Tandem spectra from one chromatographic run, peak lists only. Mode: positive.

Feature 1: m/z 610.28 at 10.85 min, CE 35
mz[174.15] = 2
mz[195.15] = 12
mz[196.22] = 6
mz[224.33] = 3
mz[236.27] = 10
mz[237.23] = 2
mz[365.44] = 10
mz[366.34] = 12
mz[368.12] = 5
mz[369.27] = 9
mz[397.27] = 54
mz[398.19] = 89
mz[405.13] = 3
mz[436.18] = 6
mz[437.24] = 11
mz[448.18] = 53
mz[449.16] = 100
mz[578.26] = 35
mz[592.28] = 6
mz[593.16] = 4

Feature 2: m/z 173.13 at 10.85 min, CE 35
mz[57.45] = 4
mz[59.28] = 9
mz[97.31] = 7
mz[100.45] = 5
mz[101.48] = 5
mz[115.02] = 7
mz[116.19] = 4
mz[117.23] = 8
mz[125.23] = 5
mz[127.12] = 34
mz[129.11] = 6
mz[130.57] = 18
mz[131.31] = 25
mz[132.27] = 28
mz[141.17] = 6
mz[143.28] = 10
mz[145.25] = 30
mz[152.69] = 6
mz[155.11] = 100
mz[156.22] = 22
mz[164.15] = 23

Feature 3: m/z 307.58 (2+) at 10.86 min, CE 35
mz[130.15] = 85
mz[131.26] = 7
mz[179.18] = 10
mz[242.73] = 29
mz[243.92] = 3
mz[260.59] = 2
mz[269.60] = 27
mz[270.26] = 4
mz[275.70] = 41
mz[276.55] = 3
mz[298.67] = 100
mz[299.60] = 4
mz[355.08] = 84
mz[356.14] = 11
mz[357.22] = 5
mz[381.12] = 4
mz[409.17] = 12
mz[484.06] = 56
mz[485.08] = 12
mz[486.05] = 4
mz[538.13] = 13
mz[539.25] = 2

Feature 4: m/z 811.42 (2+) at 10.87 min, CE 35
mz[538.21] = 2
mz[608.97] = 2
mz[626.25] = 2
mz[666.16] = 18
mz[666.87] = 3
mz[680.16] = 49
mz[680.89] = 18
mz[722.76] = 18
mz[723.40] = 6
mz[727.97] = 7
mz[736.76] = 100
mz[737.56] = 25
mz[788.42] = 21
mz[789.12] = 4
mz[793.69] = 11
mz[794.46] = 3
mz[801.99] = 3
mz[994.45] = 3
mz[995.40] = 6
mz[1065.40] = 3
mz[1066.47] = 9
mz[1067.47] = 2
mz[1164.55] = 9
mz[1165.50] = 17
mz[1166.51] = 5
mz[1221.49] = 3
mz[1222.61] = 6

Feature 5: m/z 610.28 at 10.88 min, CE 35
mz[174.18] = 2
mz[195.11] = 15
mz[196.14] = 6
mz[224.21] = 2
mz[236.22] = 6
mz[237.22] = 3
mz[365.20] = 9
mz[366.20] = 13
mz[367.18] = 3
mz[368.17] = 8
mz[369.28] = 10
mz[397.16] = 52
mz[398.20] = 92
mz[399.28] = 2
mz[414.20] = 2
mz[434.35] = 3
mz[435.25] = 3
mz[436.17] = 7
mz[437.23] = 13
mz[448.17] = 56
mz[449.16] = 100
mz[560.28] = 3
mz[577.39] = 6
mz[578.25] = 33
mz[592.41] = 4
mz[593.20] = 4

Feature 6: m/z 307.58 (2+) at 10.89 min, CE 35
mz[130.18] = 99
mz[131.28] = 5
mz[162.13] = 5
mz[177.25] = 3
mz[179.14] = 7
mz[231.05] = 3
mz[235.02] = 2
mz[242.76] = 26
mz[243.85] = 3
mz[260.46] = 2
mz[269.71] = 36
mz[275.74] = 51
mz[276.87] = 3
mz[290.30] = 2
mz[298.57] = 83
mz[299.36] = 18
mz[355.09] = 100
mz[356.27] = 11
mz[357.16] = 3
mz[381.09] = 6
mz[409.05] = 10
mz[466.18] = 2
mz[484.05] = 62
mz[485.17] = 11
mz[538.15] = 12
mz[539.21] = 3

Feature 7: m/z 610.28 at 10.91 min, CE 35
mz[195.15] = 13
mz[196.21] = 6
mz[236.16] = 9
mz[237.25] = 3
mz[334.20] = 2
mz[336.25] = 2
mz[365.17] = 8
mz[366.24] = 10
mz[368.14] = 7
mz[369.19] = 11
mz[397.22] = 59
mz[398.24] = 90
mz[414.16] = 3
mz[435.36] = 5
mz[436.17] = 9
mz[437.10] = 13
mz[448.19] = 62
mz[449.29] = 100
mz[577.14] = 3
mz[578.19] = 38
mz[592.29] = 4
mz[593.21] = 3

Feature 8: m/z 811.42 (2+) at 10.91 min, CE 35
mz[308.28] = 3
mz[456.22] = 2
mz[666.21] = 11
mz[666.92] = 7
mz[680.19] = 40
mz[680.95] = 14
mz[722.68] = 10
mz[723.37] = 4
mz[728.07] = 5
mz[736.89] = 100
mz[737.96] = 3
mz[788.29] = 11
mz[788.97] = 4
mz[793.66] = 9
mz[794.46] = 2
mz[995.43] = 3
mz[1065.42] = 3
mz[1066.40] = 7
mz[1067.46] = 2
mz[1164.55] = 6
mz[1165.50] = 11
mz[1166.47] = 4
mz[1221.54] = 3
mz[1222.51] = 9

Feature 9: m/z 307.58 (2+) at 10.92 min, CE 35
mz[130.18] = 100
mz[131.10] = 4
mz[162.07] = 2
mz[179.17] = 8
mz[231.12] = 3
mz[233.14] = 3
mz[242.64] = 22
mz[243.27] = 7
mz[244.19] = 2
mz[260.61] = 3
mz[269.71] = 41
mz[275.58] = 46
mz[276.29] = 7
mz[290.08] = 3
mz[298.51] = 81
mz[299.17] = 23
mz[299.77] = 3
mz[355.05] = 98
mz[356.15] = 15
mz[380.98] = 6
mz[381.93] = 2
mz[409.13] = 10
mz[410.22] = 3
mz[484.09] = 67
mz[485.06] = 13
mz[486.06] = 3
mz[538.04] = 14
mz[539.09] = 4

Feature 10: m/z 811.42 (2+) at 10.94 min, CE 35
mz[308.23] = 3
mz[456.15] = 2
mz[666.17] = 14
mz[666.97] = 4
mz[679.80] = 15
mz[680.41] = 47
mz[681.35] = 4
mz[722.76] = 11
mz[723.50] = 5
mz[728.13] = 5
mz[736.75] = 100
mz[737.44] = 25
mz[788.47] = 20
mz[793.55] = 14
mz[794.51] = 2
mz[801.91] = 2
mz[995.38] = 3
mz[1065.48] = 5
mz[1066.42] = 6
mz[1164.66] = 9
mz[1165.57] = 17
mz[1166.61] = 6
mz[1221.67] = 4
mz[1222.55] = 7
mz[1223.44] = 3

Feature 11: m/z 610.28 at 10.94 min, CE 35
mz[192.18] = 3
mz[195.11] = 15
mz[196.24] = 6
mz[224.25] = 3
mz[236.15] = 8
mz[237.22] = 4
mz[337.27] = 2
mz[365.21] = 10
mz[366.25] = 13
mz[367.18] = 2
mz[368.20] = 8
mz[369.23] = 8
mz[381.19] = 2
mz[397.25] = 63
mz[398.23] = 84
mz[405.15] = 2
mz[434.18] = 3
mz[435.14] = 3
mz[436.16] = 8
mz[437.20] = 8
mz[448.23] = 63
mz[449.20] = 100
mz[577.24] = 9
mz[578.23] = 32
mz[592.31] = 3
mz[593.34] = 3

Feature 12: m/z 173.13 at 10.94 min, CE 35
mz[59.43] = 20
mz[85.45] = 8
mz[91.26] = 9
mz[97.13] = 6
mz[99.22] = 16
mz[101.14] = 2
mz[111.10] = 2
mz[113.30] = 15
mz[115.16] = 11
mz[116.10] = 7
mz[117.22] = 24
mz[121.03] = 3
mz[127.21] = 50
mz[128.06] = 23
mz[129.23] = 10
mz[130.27] = 22
mz[131.28] = 50
mz[132.22] = 63
mz[141.15] = 4
mz[143.24] = 18
mz[145.26] = 94
mz[150.19] = 25
mz[151.08] = 8
mz[152.54] = 9
mz[154.10] = 10
mz[155.14] = 100
mz[156.13] = 46
mz[158.22] = 11
mz[158.89] = 6
mz[164.08] = 80

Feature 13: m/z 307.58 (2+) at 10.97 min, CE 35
mz[130.23] = 100
mz[131.30] = 4
mz[162.16] = 4
mz[179.14] = 12
mz[231.08] = 2
mz[242.74] = 33
mz[243.88] = 2
mz[269.57] = 45
mz[270.30] = 8
mz[275.72] = 69
mz[276.76] = 6
mz[280.12] = 3
mz[298.70] = 100
mz[299.73] = 3
mz[322.16] = 2
mz[355.07] = 99
mz[356.07] = 16
mz[357.07] = 4
mz[381.05] = 6
mz[408.99] = 9
mz[410.10] = 2
mz[466.06] = 3
mz[484.11] = 63
mz[485.17] = 14
mz[486.06] = 4
mz[538.09] = 14
mz[539.09] = 4

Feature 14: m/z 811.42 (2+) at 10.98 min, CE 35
mz[308.19] = 4
mz[666.16] = 17
mz[666.86] = 5
mz[671.60] = 3
mz[680.22] = 60
mz[680.95] = 16
mz[722.95] = 22
mz[727.94] = 5
mz[728.87] = 2
mz[736.72] = 100
mz[737.42] = 34
mz[780.47] = 2
mz[788.48] = 24
mz[789.34] = 2
mz[793.71] = 12
mz[801.98] = 4
mz[995.46] = 4
mz[1065.46] = 5
mz[1066.50] = 8
mz[1067.61] = 3
mz[1164.42] = 6
mz[1165.48] = 17
mz[1166.53] = 7
mz[1221.57] = 5
mz[1222.58] = 9
mz[1223.44] = 3

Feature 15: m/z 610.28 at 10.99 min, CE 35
mz[174.13] = 3
mz[195.17] = 14
mz[196.23] = 5
mz[224.34] = 2
mz[236.17] = 7
mz[337.19] = 3
mz[338.10] = 2
mz[349.12] = 2
mz[354.18] = 2
mz[365.18] = 8
mz[366.24] = 11
mz[368.26] = 6
mz[369.21] = 10
mz[397.24] = 50
mz[398.25] = 92
mz[436.20] = 6
mz[437.22] = 17
mz[448.24] = 53
mz[449.21] = 100
mz[577.61] = 7
mz[578.32] = 28
mz[592.33] = 4
mz[593.36] = 5

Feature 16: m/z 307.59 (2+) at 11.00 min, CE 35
mz[130.15] = 87
mz[131.20] = 5
mz[162.14] = 4
mz[179.22] = 11
mz[231.28] = 2
mz[242.75] = 30
mz[243.99] = 3
mz[260.87] = 2
mz[269.73] = 44
mz[275.71] = 52
mz[289.59] = 3
mz[298.69] = 96
mz[299.73] = 4
mz[355.07] = 100
mz[356.07] = 11
mz[357.06] = 3
mz[381.00] = 7
mz[409.08] = 14
mz[465.98] = 2
mz[484.01] = 47
mz[484.99] = 12
mz[485.92] = 2
mz[538.07] = 13
mz[539.09] = 2

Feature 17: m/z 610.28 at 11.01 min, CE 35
mz[192.20] = 4
mz[195.13] = 14
mz[196.17] = 4
mz[224.18] = 2
mz[225.27] = 3
mz[236.29] = 7
mz[237.21] = 4
mz[336.34] = 3
mz[337.29] = 3
mz[349.27] = 2
mz[365.17] = 8
mz[366.12] = 15
mz[367.19] = 3
mz[368.26] = 8
mz[369.21] = 10
mz[397.24] = 38
mz[398.30] = 94
mz[435.38] = 3
mz[436.24] = 6
mz[437.20] = 17
mz[448.15] = 54
mz[449.17] = 100
mz[578.18] = 41
mz[592.34] = 3
mz[593.31] = 5

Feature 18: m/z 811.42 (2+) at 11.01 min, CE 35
mz[308.26] = 3
mz[439.16] = 2
mz[666.20] = 15
mz[666.92] = 4
mz[671.70] = 2
mz[679.87] = 13
mz[680.47] = 49
mz[681.46] = 2
mz[722.84] = 12
mz[723.47] = 3
mz[728.07] = 6
mz[728.91] = 2
mz[736.33] = 15
mz[737.00] = 100
mz[737.98] = 5
mz[788.28] = 18
mz[789.06] = 8
mz[793.23] = 4
mz[793.89] = 8
mz[794.54] = 2
mz[802.09] = 4
mz[994.44] = 2
mz[995.49] = 3
mz[1065.37] = 5
mz[1066.44] = 7
mz[1067.47] = 3
mz[1164.62] = 9
mz[1165.60] = 22
mz[1166.62] = 6
mz[1221.50] = 4
mz[1222.48] = 8
mz[1223.41] = 4

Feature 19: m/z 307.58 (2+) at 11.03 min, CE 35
mz[130.25] = 89
mz[131.22] = 5
mz[162.18] = 6
mz[179.14] = 13
mz[231.21] = 3
mz[233.25] = 3
mz[242.77] = 34
mz[243.99] = 5
mz[245.11] = 3
mz[260.89] = 3
mz[269.72] = 36
mz[270.81] = 2
mz[275.55] = 44
mz[276.21] = 11
mz[280.00] = 3
mz[298.68] = 86
mz[355.11] = 100
mz[356.11] = 10
mz[357.15] = 6
mz[381.09] = 5
mz[409.10] = 12
mz[466.10] = 3
mz[484.10] = 56
mz[485.07] = 9
mz[538.10] = 14
mz[539.19] = 2

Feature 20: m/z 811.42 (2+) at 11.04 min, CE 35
mz[308.26] = 3
mz[666.34] = 16
mz[680.43] = 55
mz[681.75] = 3
mz[722.96] = 12
mz[727.82] = 6
mz[728.61] = 3
mz[736.36] = 14
mz[736.98] = 100
mz[737.83] = 6
mz[788.54] = 22
mz[793.41] = 10
mz[794.11] = 6
mz[801.94] = 3
mz[994.45] = 4
mz[995.44] = 5
mz[1066.32] = 7
mz[1137.48] = 2
mz[1164.55] = 8
mz[1165.46] = 17
mz[1166.56] = 5
mz[1221.40] = 4
mz[1222.55] = 10
mz[1223.53] = 3

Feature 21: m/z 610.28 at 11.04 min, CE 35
mz[174.19] = 2
mz[192.18] = 2
mz[195.10] = 17
mz[196.21] = 5
mz[236.20] = 8
mz[237.27] = 4
mz[337.15] = 3
mz[349.24] = 3
mz[365.23] = 8
mz[366.23] = 13
mz[368.23] = 7
mz[369.21] = 9
mz[381.26] = 2
mz[397.21] = 60
mz[398.24] = 98
mz[434.20] = 3
mz[435.13] = 3
mz[436.16] = 12
mz[437.12] = 11
mz[448.17] = 69
mz[449.25] = 100
mz[561.32] = 2
mz[577.27] = 6
mz[578.24] = 37
mz[592.12] = 3
mz[593.23] = 4

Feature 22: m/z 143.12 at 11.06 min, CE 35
mz[71.36] = 3
mz[97.30] = 7
mz[101.13] = 4
mz[102.17] = 7
mz[107.36] = 3
mz[115.11] = 4
mz[122.05] = 13
mz[125.13] = 100
mz[131.21] = 2

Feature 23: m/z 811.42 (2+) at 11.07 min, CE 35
mz[308.21] = 2
mz[666.17] = 14
mz[666.93] = 6
mz[671.64] = 2
mz[680.35] = 49
mz[681.47] = 2
mz[722.77] = 11
mz[723.51] = 4
mz[728.09] = 6
mz[736.88] = 100
mz[738.11] = 4
mz[788.46] = 19
mz[793.62] = 6
mz[995.45] = 3
mz[1065.47] = 4
mz[1066.53] = 5
mz[1164.46] = 8
mz[1165.47] = 14
mz[1166.61] = 3
mz[1221.69] = 4
mz[1222.57] = 7
mz[1223.56] = 2

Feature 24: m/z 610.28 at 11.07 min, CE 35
mz[174.19] = 2
mz[195.13] = 18
mz[196.13] = 6
mz[224.16] = 3
mz[236.22] = 9
mz[237.22] = 3
mz[337.17] = 3
mz[365.17] = 7
mz[366.25] = 14
mz[368.23] = 6
mz[369.29] = 9
mz[381.25] = 4
mz[397.23] = 56
mz[398.23] = 98
mz[405.12] = 2
mz[435.13] = 5
mz[436.15] = 9
mz[437.15] = 14
mz[448.17] = 54
mz[449.23] = 100
mz[578.13] = 46
mz[592.27] = 4
mz[593.35] = 3

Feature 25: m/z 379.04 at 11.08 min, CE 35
mz[309.98] = 30
mz[310.96] = 100

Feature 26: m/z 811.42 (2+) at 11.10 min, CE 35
mz[308.25] = 2
mz[665.82] = 4
mz[666.58] = 16
mz[671.87] = 2
mz[680.19] = 60
mz[680.98] = 14
mz[722.81] = 11
mz[723.54] = 3
mz[727.83] = 7
mz[736.69] = 100
mz[737.45] = 34
mz[788.46] = 22
mz[793.34] = 6
mz[794.04] = 7
mz[802.07] = 4
mz[994.39] = 3
mz[995.50] = 4
mz[1065.48] = 5
mz[1066.50] = 6
mz[1164.48] = 8
mz[1165.51] = 18
mz[1166.59] = 7
mz[1221.65] = 3
mz[1222.61] = 7
mz[1223.55] = 3

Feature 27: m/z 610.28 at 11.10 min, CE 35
mz[174.28] = 3
mz[195.11] = 15
mz[196.24] = 8
mz[236.31] = 6
mz[237.24] = 4
mz[337.23] = 2
mz[349.09] = 2
mz[354.17] = 2
mz[365.18] = 7
mz[366.29] = 12
mz[367.59] = 3
mz[368.26] = 5
mz[369.28] = 11
mz[397.22] = 46
mz[398.22] = 96
mz[435.10] = 4
mz[436.23] = 6
mz[437.20] = 11
mz[448.17] = 43
mz[449.17] = 100
mz[578.18] = 39
mz[592.08] = 3

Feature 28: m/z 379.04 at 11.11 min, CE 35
mz[310.12] = 45
mz[311.03] = 100

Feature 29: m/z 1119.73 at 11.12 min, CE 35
mz[472.46] = 100

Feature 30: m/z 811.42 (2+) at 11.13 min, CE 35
mz[308.26] = 3
mz[555.25] = 2
mz[666.17] = 12
mz[666.80] = 5
mz[680.22] = 51
mz[680.99] = 15
mz[722.81] = 16
mz[723.60] = 3
mz[727.91] = 10
mz[736.76] = 100
mz[737.47] = 32
mz[788.29] = 18
mz[788.90] = 6
mz[793.19] = 5
mz[793.91] = 8
mz[802.11] = 4
mz[994.49] = 4
mz[995.47] = 3
mz[1065.32] = 4
mz[1066.48] = 6
mz[1067.57] = 2
mz[1164.49] = 9
mz[1165.44] = 18
mz[1166.49] = 7
mz[1221.65] = 5
mz[1222.58] = 8
mz[1223.64] = 4
